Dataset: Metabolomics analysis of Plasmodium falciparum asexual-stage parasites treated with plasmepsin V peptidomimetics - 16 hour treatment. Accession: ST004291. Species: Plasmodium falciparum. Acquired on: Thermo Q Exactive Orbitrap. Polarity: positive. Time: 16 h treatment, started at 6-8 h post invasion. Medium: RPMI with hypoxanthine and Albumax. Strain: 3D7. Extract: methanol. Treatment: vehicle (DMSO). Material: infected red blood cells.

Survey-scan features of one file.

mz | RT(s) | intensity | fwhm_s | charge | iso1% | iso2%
380.874 | 200 | 6.0e5 | 213 | - | - | -
212.095 | 212 | 2.3e6 | 25 | 1 | 7 | 5
234.077 | 213 | 5.5e5 | 14 | - | - | -
878.488 | 214 | 9.9e5 | 16 | 1 | 51 | -
880.504 | 214 | 7.5e5 | 16 | - | - | -
902.487 | 215 | 3.6e5 | 13 | 1 | 64 | -
834.524 | 217 | 6.3e6 | 13 | 1 | 48 | -
858.522 | 217 | 1.9e6 | 13 | 1 | 46 | -
860.536 | 217 | 9.1e5 | 14 | - | - | -
714.505 | 217 | 4.4e5 | 13 | 1 | 42 | -
962.469 | 217 | 3.6e5 | 13 | - | - | -
856.505 | 218 | 2.1e6 | 15 | 1 | 53 | -
832.508 | 218 | 5.8e5 | 14 | 1 | 49 | -
692.520 | 218 | 5.7e5 | 11 | 1 | 39 | -
862.553 | 218 | 5.3e5 | 13 | 1 | 64 | -
826.559 | 218 | 3.6e5 | 12 | 1 | 47 | -
784.510 | 218 | 3.6e5 | 10 | 1 | 42 | -
92.725 | 218 | 3.4e5 | 13 | - | - | -
812.542 | 219 | 1.6e7 | 12 | 1 | 50 | 16
836.540 | 219 | 6.9e6 | 13 | 1 | 48 | -
838.555 | 219 | 3.4e6 | 13 | 1 | 46 | -
840.571 | 219 | 2.1e6 | 12 | 1 | 48 | 16
810.525 | 219 | 1.4e6 | 12 | 1 | 49 | -
904.588 | 219 | 9.9e5 | 13 | 1 | 51 | 22
90.282 | 219 | 9.1e5 | 13 | - | - | -
881.510 | 219 | 5.8e5 | 15 | 1 | 85 | -
690.505 | 219 | 5.7e5 | 11 | 1 | 40 | -
90.394 | 219 | 4.6e5 | 12 | - | - | -
876.557 | 219 | 4.1e5 | 11 | 1 | 46 | -
743.536 | 219 | 3.8e5 | 14 | - | - | -
92.949 | 219 | 3.5e5 | 11 | - | - | -
861.541 | 220 | 4.8e5 | 12 | - | - | -
909.544 | 220 | 4.5e5 | 12 | - | - | -
790.555 | 221 | 1.7e6 | 13 | 1 | 49 | 20
788.538 | 221 | 5.8e5 | 15 | 1 | 45 | -
774.538 | 222 | 6.5e5 | 15 | 1 | 42 | -
620.597 | 222 | 4.0e5 | 11 | - | - | -
648.627 | 223 | 3.6e6 | 11 | 1 | 45 | 17
646.613 | 223 | 1.9e6 | 8 | 1 | 43 | -
778.576 | 223 | 1.1e6 | 24 | 1 | 51 | -
950.799 | 223 | 8.5e5 | 12 | - | - | -
663.452 | 223 | 3.9e5 | 10 | 1 | 47 | -
772.582 | 223 | 3.8e5 | 3 | - | - | -
680.473 | 224 | 4.5e5 | 5 | - | - | -
630.617 | 224 | 4.1e5 | 8 | - | - | -
430.376 | 225 | 3.8e5 | 6 | - | - | -
742.531 | 226 | 8.2e5 | 27 | - | - | -
748.524 | 226 | 7.7e5 | 21 | - | - | -
951.803 | 226 | 6.7e5 | 10 | - | - | -
538.519 | 226 | 6.6e5 | 9 | 1 | 39 | -
828.548 | 226 | 5.1e5 | 11 | - | - | -
838.627 | 226 | 4.1e5 | 14 | - | - | -
818.601 | 226 | 4.0e5 | 8 | - | - | -
797.623 | 226 | 3.7e5 | 7 | - | - | -
834.598 | 227 | 2.9e6 | 17 | 1 | 49 | -
776.556 | 227 | 1.2e6 | 21 | 1 | 51 | -
832.581 | 227 | 1.1e6 | 16 | 1 | 49 | -
813.615 | 228 | 1.6e6 | 15 | 1 | 42 | 18
794.605 | 228 | 1.2e6 | 12 | - | - | -
768.592 | 228 | 1.0e6 | 16 | - | - | -
805.552 | 228 | 7.3e5 | 18 | - | - | -
392.287 | 228 | 3.9e5 | 16 | - | - | -
765.522 | 229 | 7.2e5 | 17 | - | - | -
725.529 | 229 | 6.0e5 | 15 | - | - | -
830.563 | 229 | 5.0e5 | 18 | 1 | 55 | -
808.581 | 230 | 6.1e6 | 19 | 1 | 51 | -
752.557 | 230 | 3.1e6 | 26 | 1 | 49 | -
794.612 | 230 | 1.1e6 | 21 | 1 | 60 | 91
728.558 | 230 | 4.7e5 | 14 | - | - | -
86.949 | 230 | 3.5e5 | 23 | - | - | -
758.567 | 231 | 5.2e7 | 24 | 1 | 47 | -
760.582 | 231 | 4.7e7 | 25 | 1 | 44 | 14
782.567 | 231 | 3.1e7 | 20 | 1 | 46 | -
784.581 | 231 | 2.2e7 | 19 | 1 | 46 | -
786.598 | 231 | 2.1e7 | 20 | 1 | 45 | -
810.598 | 231 | 1.2e7 | 18 | 1 | 46 | -
788.611 | 231 | 9.1e6 | 23 | 1 | 43 | -
806.567 | 231 | 8.6e6 | 18 | 1 | 53 | -
735.571 | 231 | 3.4e6 | 26 | - | - | -
740.520 | 231 | 2.5e6 | 27 | 1 | 45 | -
86.952 | 231 | 1.8e6 | 18 | - | - | -
750.541 | 231 | 1.8e6 | 19 | 1 | 36 | -
804.549 | 231 | 1.6e6 | 21 | - | - | -
768.548 | 231 | 1.5e6 | 22 | - | - | -
766.533 | 231 | 1.2e6 | 22 | 1 | 65 | -
87.400 | 231 | 1.2e6 | 19 | - | - | -
87.176 | 231 | 1.1e6 | 18 | - | - | -
744.593 | 231 | 9.4e5 | 14 | - | - | -
87.063 | 231 | 7.5e5 | 18 | - | - | -
90.066 | 231 | 6.4e5 | 16 | - | - | -
837.616 | 231 | 5.9e5 | 13 | - | - | -
87.287 | 231 | 5.5e5 | 9 | - | - | -
89.618 | 231 | 5.0e5 | 14 | - | - | -
770.604 | 231 | 4.2e5 | 26 | - | - | -
769.595 | 231 | 4.2e5 | 27 | - | - | -
87.624 | 231 | 4.1e5 | 12 | - | - | -
720.593 | 231 | 4.1e5 | 23 | - | - | -
747.566 | 231 | 3.7e5 | 12 | - | - | -
756.550 | 232 | 2.8e6 | 25 | - | - | -
781.549 | 232 | 2.4e6 | 22 | - | - | -
733.556 | 232 | 1.7e6 | 25 | - | - | -
724.526 | 232 | 1.7e6 | 18 | - | - | -
746.605 | 232 | 1.1e6 | 18 | 1 | 33 | -
716.518 | 232 | 9.1e5 | 17 | 1 | 41 | -
772.575 | 232 | 8.9e5 | 19 | 1 | 56 | -
87.511 | 232 | 6.1e5 | 11 | - | - | -
745.552 | 232 | 4.4e5 | 14 | - | - | -
775.603 | 232 | 4.3e5 | 13 | - | - | -
764.520 | 233 | 1.4e6 | 19 | - | - | -
754.571 | 233 | 6.7e5 | 18 | - | - | -
742.578 | 233 | 5.2e5 | 16 | - | - | -
87.287 | 233 | 4.9e5 | 11 | - | - | -
745.598 | 233 | 3.9e5 | 17 | - | - | -
391.284 | 234 | 1.6e6 | 20 | - | - | -
757.555 | 234 | 1.3e6 | 19 | - | - | -
706.536 | 234 | 1.0e6 | 19 | 1 | 46 | -
774.597 | 234 | 7.8e5 | 24 | - | - | -
746.564 | 234 | 6.5e5 | 40 | - | - | -
820.540 | 234 | 4.6e5 | 20 | - | - | -
780.546 | 235 | 4.5e6 | 31 | - | - | -
732.552 | 235 | 3.8e6 | 21 | - | - | -
811.668 | 235 | 2.3e6 | 43 | - | - | -
718.533 | 235 | 1.8e6 | 28 | 1 | 42 | -
744.549 | 235 | 8.4e5 | 20 | - | - | -
654.413 | 235 | 7.2e5 | 8 | - | - | -
720.545 | 235 | 6.5e5 | 4 | - | - | -
797.625 | 235 | 4.2e5 | 5 | - | - | -
748.580 | 235 | 3.5e5 | 15 | - | - | -
790.621 | 236 | 9.9e5 | 27 | - | - | -
736.575 | 236 | 7.6e5 | 25 | - | - | -
734.568 | 237 | 7.3e6 | 30 | - | - | -
693.635 | 237 | 6.8e5 | 4 | - | - | -
769.551 | 237 | 6.3e5 | 21 | - | - | -
763.597 | 238 | 1.7e6 | 29 | - | - | -
658.915 | 238 | 5.6e5 | 5 | - | - | -
729.901 | 238 | 3.7e5 | 15 | - | - | -
640.903 | 238 | 3.7e5 | 5 | - | - | -
641.004 | 239 | 6.4e5 | 18 | - | - | -
670.866 | 239 | 5.6e5 | 4 | - | - | -
671.722 | 239 | 5.3e5 | 6 | - | - | -
689.435 | 239 | 4.5e5 | 6 | - | - | -
812.677 | 240 | 1.0e6 | 49 | - | - | -
640.804 | 240 | 8.9e5 | 12 | - | - | -
667.321 | 240 | 6.9e5 | 16 | - | - | -
690.656 | 240 | 6.7e5 | 3 | - | - | -
685.654 | 240 | 6.4e5 | 7 | - | - | -
666.087 | 240 | 6.3e5 | 12 | - | - | -
685.029 | 240 | 5.6e5 | 4 | - | - | -
695.549 | 240 | 5.6e5 | 16 | - | - | -
651.636 | 240 | 4.6e5 | 7 | - | - | -
658.815 | 240 | 4.6e5 | 16 | - | - | -
641.628 | 240 | 4.1e5 | 8 | - | - | -
685.876 | 240 | 4.0e5 | 6 | - | - | -
695.658 | 240 | 3.9e5 | 20 | - | - | -
715.115 | 240 | 3.5e5 | 6 | - | - | -
667.220 | 241 | 7.5e5 | 9 | - | - | -
695.436 | 241 | 7.4e5 | 6 | - | - | -
676.542 | 241 | 6.3e5 | 28 | - | - | -
685.767 | 241 | 6.0e5 | 13 | - | - | -
675.870 | 241 | 5.4e5 | 10 | - | - | -
680.427 | 241 | 5.3e5 | 20 | 1 | 51 | -
661.194 | 241 | 5.1e5 | 6 | - | - | -
623.395 | 241 | 4.5e5 | 15 | - | - | -
667.421 | 241 | 4.4e5 | 18 | - | - | -
652.410 | 241 | 3.4e5 | 7 | - | - | -
653.912 | 242 | 6.5e5 | 8 | - | - | -
636.303 | 242 | 5.8e5 | 8 | - | - | -
671.090 | 242 | 4.4e5 | 10 | - | - | -
720.006 | 242 | 4.2e5 | 7 | - | - | -
684.829 | 242 | 4.0e5 | 5 | 2 | 91 | -
752.722 | 242 | 4.0e5 | 9 | - | - | -
640.706 | 242 | 3.9e5 | 7 | - | - | -
645.109 | 242 | 3.7e5 | 5 | - | - | -
640.313 | 242 | 3.6e5 | 3 | - | - | -
666.198 | 242 | 8.7e5 | 6 | - | - | -
665.975 | 242 | 7.4e5 | 17 | - | - | -
640.224 | 242 | 5.7e5 | 5 | - | - | -
664.417 | 242 | 5.4e5 | 7 | - | - | -
662.719 | 242 | 5.1e5 | 15 | - | - | -
627.897 | 242 | 4.8e5 | 10 | 2 | 113 | -
87.063 | 242 | 4.3e5 | 11 | - | - | -
693.835 | 242 | 4.2e5 | 12 | - | - | -
641.403 | 242 | 3.5e5 | 17 | - | - | -
769.480 | 242 | 3.4e5 | 6 | - | - | -
671.823 | 243 | 1.0e6 | 4 | - | - | -
636.601 | 243 | 9.0e5 | 6 | - | - | -
766.525 | 243 | 8.8e5 | 7 | - | - | -
676.225 | 243 | 6.6e5 | 12 | - | - | -
645.208 | 243 | 6.6e5 | 13 | 2 | 103 | -
685.131 | 243 | 5.9e5 | 8 | - | - | -
658.615 | 243 | 5.8e5 | 14 | - | - | -
706.589 | 243 | 5.2e5 | 22 | - | - | -
656.304 | 243 | 4.9e5 | 10 | - | - | -
661.307 | 243 | 4.6e5 | 21 | - | - | -
656.190 | 243 | 4.4e5 | 17 | 2 | 62 | -
620.390 | 243 | 4.0e5 | 7 | - | - | -
698.338 | 243 | 3.9e5 | 11 | - | - | -
646.297 | 243 | 3.8e5 | 10 | - | - | -
654.512 | 243 | 3.8e5 | 13 | - | - | -
779.985 | 243 | 3.7e5 | 6 | - | - | -
